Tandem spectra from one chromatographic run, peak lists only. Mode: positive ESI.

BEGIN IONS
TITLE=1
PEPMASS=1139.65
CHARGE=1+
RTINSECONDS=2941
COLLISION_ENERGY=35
1010.57 5
1053.66 3
1081.55 100
1111.49 3
1121.59 39
END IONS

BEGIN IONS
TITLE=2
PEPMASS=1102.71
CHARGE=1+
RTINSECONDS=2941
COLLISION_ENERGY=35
339.22 7
357.22 6
485.22 22
486.14 27
487.34 12
504.16 5
607.18 9
608.20 10
647.28 19
648.28 28
665.23 60
666.33 100
892.51 10
893.34 16
971.47 12
1043.82 13
1044.52 21
1084.63 57
END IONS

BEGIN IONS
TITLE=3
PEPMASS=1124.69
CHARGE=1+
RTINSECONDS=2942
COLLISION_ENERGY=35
864.53 2
995.60 6
1038.63 3
1066.53 100
1096.75 3
1106.64 21
END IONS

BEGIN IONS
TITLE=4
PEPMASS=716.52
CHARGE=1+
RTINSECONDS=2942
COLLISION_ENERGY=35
575.36 100
END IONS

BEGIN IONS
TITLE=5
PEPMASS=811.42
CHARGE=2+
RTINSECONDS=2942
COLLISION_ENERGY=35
666.14 21
667.07 5
679.83 34
680.48 46
722.68 18
727.68 7
736.27 58
736.99 100
788.11 22
788.94 7
793.27 11
1065.47 8
1066.44 6
1164.52 20
1165.49 17
1166.61 5
1221.51 7
1222.53 8
END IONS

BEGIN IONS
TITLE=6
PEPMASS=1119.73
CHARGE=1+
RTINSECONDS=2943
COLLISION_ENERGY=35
477.50 24
697.28 19
778.26 18
779.69 17
821.29 19
829.87 62
830.84 18
850.52 20
876.80 64
962.52 31
1008.73 78
1029.54 16
1031.90 16
1045.37 21
1061.59 19
1073.89 16
1091.38 100
1092.59 57
END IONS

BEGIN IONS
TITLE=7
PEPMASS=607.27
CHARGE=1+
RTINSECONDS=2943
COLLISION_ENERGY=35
363.19 8
395.19 100
396.24 5
575.33 2
END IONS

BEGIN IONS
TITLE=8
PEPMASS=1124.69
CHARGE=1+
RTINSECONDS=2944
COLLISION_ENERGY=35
995.53 7
1038.63 5
1065.76 17
1066.62 100
1096.69 4
1106.07 5
1106.69 23
END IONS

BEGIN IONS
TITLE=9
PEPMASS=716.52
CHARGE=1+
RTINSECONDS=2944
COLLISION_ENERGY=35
575.46 100
END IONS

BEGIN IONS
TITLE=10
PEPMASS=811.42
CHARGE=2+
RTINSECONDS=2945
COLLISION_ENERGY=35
308.26 3
666.49 13
680.19 49
680.96 12
722.97 18
728.17 5
736.90 100
737.97 4
788.52 21
793.06 3
793.83 8
995.44 5
1066.44 6
1164.60 6
1165.56 15
1166.60 5
1222.44 6
1223.52 3
END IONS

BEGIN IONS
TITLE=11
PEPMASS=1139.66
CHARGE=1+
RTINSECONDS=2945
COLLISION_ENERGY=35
1010.60 5
1053.49 3
1081.59 100
1111.69 3
1121.59 38
END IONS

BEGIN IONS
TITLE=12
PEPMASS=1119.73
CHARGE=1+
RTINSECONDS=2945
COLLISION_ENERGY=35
597.61 53
611.31 49
654.09 39
722.59 42
733.87 37
754.48 48
763.33 55
920.61 45
962.51 44
963.48 63
988.71 51
1008.65 38
1009.91 56
1075.56 90
1076.66 100
1090.92 74
1091.85 46
1101.30 82
END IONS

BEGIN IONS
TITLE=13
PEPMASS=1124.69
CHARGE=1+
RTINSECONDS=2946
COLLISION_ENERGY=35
864.42 2
899.55 2
995.47 8
1038.57 4
1062.67 2
1065.88 13
1066.59 100
1067.48 2
1096.67 4
1106.57 27
END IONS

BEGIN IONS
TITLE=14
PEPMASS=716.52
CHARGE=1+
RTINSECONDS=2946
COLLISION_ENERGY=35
575.46 100
END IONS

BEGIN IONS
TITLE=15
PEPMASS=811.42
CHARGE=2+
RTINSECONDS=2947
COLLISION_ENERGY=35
666.15 16
680.19 52
680.94 12
722.78 18
727.85 6
736.72 100
737.44 23
787.97 7
788.57 16
793.69 11
995.54 4
1065.49 5
1066.49 5
1164.50 12
1165.51 16
1166.50 5
1221.53 5
1222.65 6
END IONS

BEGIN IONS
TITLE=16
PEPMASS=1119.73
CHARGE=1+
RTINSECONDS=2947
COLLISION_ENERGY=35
694.57 23
731.45 17
749.22 19
774.92 34
829.89 41
830.56 18
892.42 24
934.66 29
958.44 18
962.39 49
978.49 14
980.46 48
1008.52 44
1017.40 15
1073.54 15
1075.76 100
1090.71 21
1091.69 87
END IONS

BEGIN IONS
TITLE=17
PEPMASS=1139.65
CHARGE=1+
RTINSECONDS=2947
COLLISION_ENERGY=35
1010.51 5
1053.52 3
1081.52 100
1111.67 3
1121.57 38
END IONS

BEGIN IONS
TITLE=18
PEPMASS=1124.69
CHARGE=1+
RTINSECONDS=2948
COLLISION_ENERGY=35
995.44 8
1038.25 2
1066.55 100
1067.64 2
1096.68 4
1106.72 23
END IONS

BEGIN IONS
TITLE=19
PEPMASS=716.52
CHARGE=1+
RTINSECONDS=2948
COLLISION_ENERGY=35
575.42 100
END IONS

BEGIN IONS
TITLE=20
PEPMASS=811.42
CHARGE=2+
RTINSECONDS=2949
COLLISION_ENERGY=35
666.26 13
680.17 56
680.94 20
723.10 16
728.18 6
736.75 100
737.43 44
788.37 25
789.06 7
793.52 12
794.52 4
1065.40 6
1066.45 8
1164.43 8
1165.47 23
1166.63 7
1221.60 5
1222.62 10
END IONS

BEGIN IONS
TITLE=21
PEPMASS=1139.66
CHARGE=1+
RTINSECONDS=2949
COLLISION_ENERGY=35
1010.56 4
1053.58 3
1081.57 100
1082.58 3
1111.55 3
1121.58 38
END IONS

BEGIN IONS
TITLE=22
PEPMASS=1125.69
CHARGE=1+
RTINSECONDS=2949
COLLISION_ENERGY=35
996.67 7
1039.67 4
1066.69 19
1067.64 100
1097.63 4
1107.60 30
END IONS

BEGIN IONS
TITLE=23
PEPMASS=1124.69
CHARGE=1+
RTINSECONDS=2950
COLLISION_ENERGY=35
995.61 6
1038.50 4
1066.53 100
1096.58 3
1106.61 24
END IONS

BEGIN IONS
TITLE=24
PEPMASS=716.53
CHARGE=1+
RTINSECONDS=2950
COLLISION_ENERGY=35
575.37 100
END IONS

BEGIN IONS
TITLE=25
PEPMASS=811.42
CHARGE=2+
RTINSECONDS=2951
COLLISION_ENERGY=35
665.86 5
666.52 12
680.18 49
680.94 17
722.81 14
728.06 6
736.35 17
736.98 100
788.27 13
789.10 7
793.61 9
994.52 4
995.58 4
1066.50 8
1164.53 8
1165.49 15
1166.57 5
1222.52 8
END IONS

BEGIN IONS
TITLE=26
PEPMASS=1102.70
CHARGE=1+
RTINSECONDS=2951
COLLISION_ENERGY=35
485.41 21
486.26 16
487.24 7
608.30 10
647.32 24
648.34 31
665.23 74
666.30 100
834.73 8
860.26 8
892.33 15
893.38 14
971.33 10
989.25 11
1043.64 12
1044.43 20
1074.38 7
1084.66 55
END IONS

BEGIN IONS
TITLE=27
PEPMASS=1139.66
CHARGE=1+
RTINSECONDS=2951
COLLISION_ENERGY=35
1010.54 4
1053.56 3
1081.57 100
1082.50 2
1111.69 3
1121.59 36
END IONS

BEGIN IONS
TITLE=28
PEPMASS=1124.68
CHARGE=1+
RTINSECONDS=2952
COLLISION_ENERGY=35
864.48 2
994.57 3
995.58 8
1038.59 5
1065.69 32
1066.60 100
1096.60 4
1105.69 6
1106.59 25
END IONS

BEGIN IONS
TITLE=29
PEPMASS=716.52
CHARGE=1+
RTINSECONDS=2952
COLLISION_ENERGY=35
575.36 100
END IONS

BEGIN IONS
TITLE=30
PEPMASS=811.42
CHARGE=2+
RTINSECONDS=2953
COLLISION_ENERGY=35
666.33 20
680.24 52
681.03 19
722.80 16
723.41 3
728.19 5
736.81 100
737.46 35
788.68 24
793.59 13
794.49 4
1065.54 5
1066.55 8
1164.49 7
1165.52 21
1166.55 3
1222.53 12
1223.55 3
END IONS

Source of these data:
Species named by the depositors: Spinacia oleracea
Mass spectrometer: LTQ-FT (Thermo Fisher Scientific)
Sample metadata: tissue: leaf; organism: Spinacia oleracea; cultivar: Nihon
Project: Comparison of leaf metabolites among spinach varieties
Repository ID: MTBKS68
